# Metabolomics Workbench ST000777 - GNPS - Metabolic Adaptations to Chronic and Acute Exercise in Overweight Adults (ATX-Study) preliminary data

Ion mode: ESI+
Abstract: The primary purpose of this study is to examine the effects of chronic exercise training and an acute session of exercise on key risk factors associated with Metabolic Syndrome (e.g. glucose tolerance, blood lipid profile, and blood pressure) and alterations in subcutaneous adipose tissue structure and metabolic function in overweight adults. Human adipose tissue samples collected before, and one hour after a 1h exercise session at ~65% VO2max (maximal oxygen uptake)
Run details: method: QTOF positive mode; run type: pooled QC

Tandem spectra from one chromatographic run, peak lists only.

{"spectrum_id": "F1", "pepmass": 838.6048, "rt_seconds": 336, "mz_values": [820.6390, 820.5864, 780.5544, 778.5242, 753.5173, 694.4800, 694.4360, 578.5225, 570.4544, 548.5039, 184.0738], "intensity_values": [2, 2, 100, 5, 28, 3, 2, 21, 14, 4, 13]}

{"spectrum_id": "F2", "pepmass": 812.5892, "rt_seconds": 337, "mz_values": [794.6163, 794.5897, 754.5416, 753.4769, 752.5216, 627.5248, 584.3127, 184.0734], "intensity_values": [9, 10, 100, 9, 11, 4, 2, 16]}

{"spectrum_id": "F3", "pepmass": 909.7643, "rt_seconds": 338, "mz_values": [851.6253, 649.5468, 519.4926, 283.0200, 184.0727], "intensity_values": [4, 5, 100, 17, 3]}

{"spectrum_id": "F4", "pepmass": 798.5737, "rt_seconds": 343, "mz_values": [798.5618, 768.5042, 615.5012, 391.2877, 279.1685, 184.0728, 167.0407, 149.0264], "intensity_values": [100, 4, 3, 39, 2, 13, 1, 6]}

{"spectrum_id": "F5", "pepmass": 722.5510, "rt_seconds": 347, "mz_values": [722.5473, 693.4964, 693.0208, 682.4579, 631.0040, 520.5226, 520.5108, 502.4974, 462.8060, 346.0029, 280.2607, 264.2678, 264.2608, 184.0710, 162.9481], "intensity_values": [100, 3, 5, 8, 1, 1, 6, 10, 1, 2, 3, 2, 1, 4, 1]}

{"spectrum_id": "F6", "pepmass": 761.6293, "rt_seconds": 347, "mz_values": [703.5773, 184.0733], "intensity_values": [100, 31]}

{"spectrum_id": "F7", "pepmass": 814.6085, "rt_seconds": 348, "mz_values": [814.6114, 796.6121, 756.5516, 755.4633, 631.4742, 184.0735], "intensity_values": [15, 2, 100, 2, 4, 15]}

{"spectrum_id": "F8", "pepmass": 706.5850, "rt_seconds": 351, "mz_values": [706.5842, 688.5745, 187.0820, 186.0784, 185.0768, 184.0739, 125.0001], "intensity_values": [100, 1, 1, 9, 10, 28, 1]}

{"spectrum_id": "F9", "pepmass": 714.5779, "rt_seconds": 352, "mz_values": [703.5724, 666.5032, 666.4901, 573.4916, 542.4971, 184.0744], "intensity_values": [18, 2, 8, 100, 4, 14]}

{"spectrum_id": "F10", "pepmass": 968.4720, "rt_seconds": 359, "mz_values": [968.4775, 951.5842, 951.5131, 869.3846, 869.3564, 828.6026, 775.5558, 775.0921, 775.0607, 353.0248, 100.1124], "intensity_values": [100, 1, 6, 28, 3, 3, 4, 2, 5, 3, 1]}

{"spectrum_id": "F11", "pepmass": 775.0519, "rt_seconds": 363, "mz_values": [775.0543, 745.5542, 717.6032, 634.9432, 528.5132, 478.3247, 184.0681], "intensity_values": [100, 8, 7, 6, 6, 15, 8]}

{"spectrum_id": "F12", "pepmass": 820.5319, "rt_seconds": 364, "mz_values": [820.5264, 804.5388, 761.4507, 733.5595, 637.4708, 599.4907, 429.2492, 184.0709], "intensity_values": [100, 1, 23, 2, 1, 1, 1, 5]}

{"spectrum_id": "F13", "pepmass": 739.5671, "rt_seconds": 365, "mz_values": [739.5640, 680.4988, 598.4916, 556.5093, 550.4876, 516.5299, 59.0624], "intensity_values": [100, 20, 4, 12, 1, 1, 1]}

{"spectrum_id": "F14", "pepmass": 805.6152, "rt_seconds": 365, "mz_values": [802.9763, 782.5710, 746.4806, 745.4826, 645.4886, 622.4910, 621.4899, 600.5158, 184.0732, 146.9817], "intensity_values": [5, 26, 96, 10, 5, 92, 20, 12, 100, 8]}

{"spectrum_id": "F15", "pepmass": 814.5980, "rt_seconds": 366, "mz_values": [806.5691, 756.5471, 629.5488, 627.5328, 184.0748], "intensity_values": [100, 10, 21, 2, 19]}

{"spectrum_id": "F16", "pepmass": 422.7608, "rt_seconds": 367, "mz_values": [387.3354, 367.1964], "intensity_values": [3, 100]}

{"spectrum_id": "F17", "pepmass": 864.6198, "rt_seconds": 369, "mz_values": [864.6256, 806.5707, 184.0731], "intensity_values": [18, 100, 12]}

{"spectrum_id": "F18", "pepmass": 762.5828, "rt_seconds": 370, "mz_values": [762.5816, 740.5821, 621.4903, 187.0785, 186.0787, 185.0772, 184.0743], "intensity_values": [100, 1, 1, 1, 6, 5, 11]}

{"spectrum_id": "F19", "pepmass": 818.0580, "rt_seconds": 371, "mz_values": [808.6202, 806.5505, 785.5617, 782.5939, 782.5704, 760.5827, 760.5565, 759.5673, 758.5486, 717.5814, 504.3589, 185.0795, 184.0739, 125.0002], "intensity_values": [5, 3, 3, 6, 6, 6, 10, 100, 3, 3, 3, 4, 50, 4]}

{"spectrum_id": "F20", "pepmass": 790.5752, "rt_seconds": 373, "mz_values": [790.5717, 782.5688, 758.5655, 649.5187, 605.5508, 526.3259, 502.3300, 184.0734], "intensity_values": [100, 63, 3, 7, 2, 2, 1, 23]}

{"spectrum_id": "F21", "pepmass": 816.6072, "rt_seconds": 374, "mz_values": [816.6100, 758.5701, 184.0733], "intensity_values": [30, 100, 16]}

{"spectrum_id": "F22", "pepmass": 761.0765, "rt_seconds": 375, "mz_values": [186.0781, 185.0766, 184.0734, 125.0000, 86.0977], "intensity_values": [13, 30, 100, 4, 2]}

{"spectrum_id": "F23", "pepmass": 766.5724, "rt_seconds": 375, "mz_values": [766.5685, 758.5684, 625.5131, 624.5110, 581.5427, 580.5416, 579.5352, 184.0730], "intensity_values": [100, 63, 15, 4, 4, 2, 1, 21]}

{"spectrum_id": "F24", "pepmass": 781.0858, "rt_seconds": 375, "mz_values": [760.6039, 760.5746, 759.5794, 758.5836, 745.4995, 722.4871, 721.4742, 621.4945, 598.4940, 597.4827, 576.5006, 575.5155, 575.4977, 184.0718, 146.9821, 125.0000], "intensity_values": [13, 23, 20, 34, 8, 66, 97, 10, 35, 100, 13, 6, 20, 28, 11, 3]}

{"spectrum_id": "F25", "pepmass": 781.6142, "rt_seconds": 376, "mz_values": [779.0216, 759.5730, 758.5721, 722.4854, 721.4659, 621.4948, 598.4885, 597.4858, 576.5061, 575.5081, 525.3118, 479.3411, 184.0732, 146.9817], "intensity_values": [5, 8, 35, 100, 11, 10, 93, 20, 22, 5, 5, 5, 77, 12]}

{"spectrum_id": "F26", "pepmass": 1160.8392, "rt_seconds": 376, "mz_values": [1160.8445, 805.5679, 805.5425, 804.5471, 783.5839, 783.5645, 782.6055, 782.5732, 782.5411, 781.5569, 780.5824, 780.5496, 759.6014, 759.5693, 758.5665, 746.4881, 746.4613, 722.4570, 721.4925, 721.4677, 621.4955, 598.4941, 597.5048, 184.0718], "intensity_values": [98, 9, 15, 46, 3, 8, 5, 30, 4, 68, 3, 100, 10, 16, 96, 6, 3, 3, 12, 2, 3, 6, 3, 10]}

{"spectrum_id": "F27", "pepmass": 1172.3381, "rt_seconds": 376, "mz_values": [1172.3425, 828.5386, 828.4838, 806.5790, 805.5340, 804.5599, 804.5288, 782.5948, 782.5693, 781.5535, 780.5461, 759.5740, 759.5230, 758.5831, 745.5034, 721.4984, 721.4623, 621.5033, 184.0723], "intensity_values": [21, 21, 16, 52, 9, 63, 28, 25, 20, 46, 100, 35, 20, 55, 20, 10, 5, 18, 12]}

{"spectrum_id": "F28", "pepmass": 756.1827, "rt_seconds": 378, "mz_values": [186.0742, 185.0730, 184.0737, 124.9971, 86.0987], "intensity_values": [4, 5, 100, 3, 3]}

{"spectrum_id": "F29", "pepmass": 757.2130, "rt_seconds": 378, "mz_values": [754.5610, 496.3435, 185.0769, 184.0720], "intensity_values": [3, 2, 13, 100]}

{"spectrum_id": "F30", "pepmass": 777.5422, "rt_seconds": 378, "mz_values": [777.5458, 775.1000, 775.0608, 772.5284, 761.4434, 760.5707, 759.5707, 758.5798, 737.4576, 737.4203, 664.2762, 649.9086, 649.4271, 637.4266, 605.5566, 581.1960, 575.5182, 575.4971, 521.3055, 503.3337, 502.3318, 479.3344, 478.3311, 443.2638, 419.2559, 184.0741, 86.0974], "intensity_values": [100, 2, 1, 1, 3, 1, 2, 4, 4, 1, 2, 2, 5, 3, 2, 1, 1, 4, 2, 1, 17, 1, 13, 1, 3, 4, 1]}

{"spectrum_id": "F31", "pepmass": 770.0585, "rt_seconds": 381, "mz_values": [770.0563, 760.5652, 759.5759, 758.5676, 722.4920, 722.4695, 721.4820, 598.4899, 598.4670, 597.4805, 580.5655, 580.5381, 579.5458, 576.5148, 575.5073, 502.3486, 502.3296, 478.3286, 185.0768, 184.0744, 124.9983], "intensity_values": [27, 6, 59, 100, 5, 4, 9, 4, 3, 13, 4, 17, 3, 3, 5, 3, 4, 2, 6, 57, 2]}

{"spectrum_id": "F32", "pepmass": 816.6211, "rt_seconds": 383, "mz_values": [758.5734, 675.5342, 184.0736], "intensity_values": [100, 4, 27]}

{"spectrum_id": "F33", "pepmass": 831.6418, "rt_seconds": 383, "mz_values": [806.5681, 772.5519, 772.4998, 771.5068, 758.5840, 648.5078, 647.5080, 626.5443, 626.5228, 625.5283, 600.2826, 597.4935, 184.0746, 146.9790], "intensity_values": [9, 10, 82, 8, 6, 100, 22, 3, 15, 13, 7, 8, 16, 4]}

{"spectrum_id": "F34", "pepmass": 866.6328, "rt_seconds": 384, "mz_values": [866.6343, 808.6428, 808.5876, 184.0733], "intensity_values": [20, 2, 100, 13]}

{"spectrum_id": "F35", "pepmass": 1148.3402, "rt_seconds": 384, "mz_values": [1148.3510, 1148.3239, 806.5701, 784.5894, 780.5574, 758.5667, 754.6075, 184.0945, 184.0732], "intensity_values": [36, 21, 18, 24, 67, 100, 14, 5, 18]}

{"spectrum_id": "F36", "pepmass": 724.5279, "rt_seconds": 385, "mz_values": [724.5252, 706.5248, 583.5060, 458.2677, 390.2719, 388.2622, 364.2574, 363.3005, 362.2359, 361.2762, 361.2624, 360.2575, 337.2798, 335.2562, 304.2567, 261.2218, 191.1772, 184.0803, 135.1174, 131.0887], "intensity_values": [100, 4, 32, 1, 5, 10, 3, 2, 1, 9, 1, 2, 19, 11, 2, 2, 1, 1, 2, 1]}

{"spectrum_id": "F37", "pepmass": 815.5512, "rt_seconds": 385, "mz_values": [815.5524, 784.5610, 674.4324, 601.5259, 502.3278, 184.0785], "intensity_values": [100, 88, 7, 14, 3, 11]}

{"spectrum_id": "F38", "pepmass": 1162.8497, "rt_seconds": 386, "mz_values": [1162.8636, 1162.8423, 1022.2114, 809.5743, 808.5796, 807.5916, 807.5554, 786.6316, 786.5682, 785.5829, 784.5973, 783.5726, 782.5693, 782.5416, 781.5719, 780.5477, 759.6060, 759.5714, 758.6016, 758.5657, 747.5706, 184.0705], "intensity_values": [59, 28, 17, 15, 56, 15, 16, 7, 18, 53, 100, 18, 4, 12, 44, 43, 24, 61, 4, 87, 7, 28]}

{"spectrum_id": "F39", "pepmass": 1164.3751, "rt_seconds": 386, "mz_values": [786.5984, 786.5682, 785.6212, 785.5831, 784.5818, 780.5542, 760.5735, 759.5999, 759.5636, 758.5784, 184.0737], "intensity_values": [17, 10, 28, 96, 100, 10, 19, 17, 37, 52, 18]}

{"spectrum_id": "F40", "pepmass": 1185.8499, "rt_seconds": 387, "mz_values": [1185.8536, 913.5796, 830.5632, 808.5820, 807.5667, 806.5688, 805.5473, 804.5701, 796.5592, 785.5866, 784.5995, 784.5566, 780.5536, 780.5215, 767.5847, 766.5605, 760.5894, 759.5772, 758.5521, 747.5050, 722.4827, 721.4777, 623.4826, 597.4895, 184.0755], "intensity_values": [100, 4, 7, 18, 39, 94, 7, 12, 3, 20, 18, 13, 48, 5, 15, 3, 6, 21, 24, 13, 5, 11, 17, 3, 7]}

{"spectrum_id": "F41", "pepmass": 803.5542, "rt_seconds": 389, "mz_values": [803.5613, 801.4905, 801.0490, 800.9831, 784.5990, 784.5767, 690.2749, 675.4414, 662.9196, 662.4296, 602.5114, 601.5085, 534.3195, 528.3464, 502.3405, 478.3224, 478.2578, 319.1967, 184.0815, 184.0700], "intensity_values": [100, 2, 1, 1, 1, 1, 1, 2, 1, 3, 3, 5, 1, 9, 4, 10, 1, 1, 1, 2]}

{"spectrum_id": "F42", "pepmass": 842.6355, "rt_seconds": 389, "mz_values": [842.6349, 784.5872, 184.0738], "intensity_values": [23, 100, 13]}

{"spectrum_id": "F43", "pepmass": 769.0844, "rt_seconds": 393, "mz_values": [766.1367, 627.5262, 528.3383, 186.0774, 185.0769, 184.0739, 125.0008], "intensity_values": [2, 8, 2, 6, 16, 100, 4]}

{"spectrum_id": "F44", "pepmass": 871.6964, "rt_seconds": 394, "mz_values": [871.7059, 813.6066, 789.5513, 784.5850, 184.0744], "intensity_values": [3, 3, 3, 100, 10]}

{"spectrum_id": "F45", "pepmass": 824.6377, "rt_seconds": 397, "mz_values": [766.5764, 765.4745, 764.4730, 185.0775, 184.0740], "intensity_values": [100, 4, 6, 8, 47]}

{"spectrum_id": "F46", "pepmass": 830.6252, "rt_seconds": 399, "mz_values": [772.5876, 771.4979, 771.4637, 743.5935, 743.5687, 742.5920, 742.5644, 647.5312, 647.5045, 647.4798, 625.5018, 185.0777, 184.0738], "intensity_values": [100, 21, 6, 8, 13, 4, 3, 5, 20, 3, 3, 2, 25]}

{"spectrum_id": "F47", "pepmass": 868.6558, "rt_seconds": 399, "mz_values": [868.6469, 810.6001, 785.5814, 768.5836, 184.0752], "intensity_values": [27, 100, 5, 6, 14]}

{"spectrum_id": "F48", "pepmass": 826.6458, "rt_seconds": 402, "mz_values": [826.6443, 808.5717, 768.6352, 768.5868, 766.6211, 184.0722], "intensity_values": [48, 3, 7, 100, 3, 28]}

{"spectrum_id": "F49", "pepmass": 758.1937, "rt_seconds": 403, "mz_values": [185.0766, 184.0739, 125.0006], "intensity_values": [4, 100, 3]}

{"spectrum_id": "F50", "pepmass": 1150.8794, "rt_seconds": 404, "mz_values": [1150.8732, 784.5740, 783.5761, 783.5485, 782.5997, 782.5622, 761.6033, 761.5702, 760.5803, 758.5468, 746.5845, 723.5109, 723.4690, 599.4938, 504.3556, 184.0715], "intensity_values": [7, 9, 7, 3, 3, 60, 3, 8, 100, 2, 8, 3, 3, 7, 3, 6]}

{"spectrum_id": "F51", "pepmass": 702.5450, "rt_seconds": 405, "mz_values": [702.5400, 561.5249, 366.2680, 365.2743, 365.2559, 364.2589, 339.2794, 338.2758, 337.2747, 307.2838, 281.2787, 184.0772], "intensity_values": [100, 65, 7, 2, 5, 2, 15, 20, 17, 4, 1, 2]}
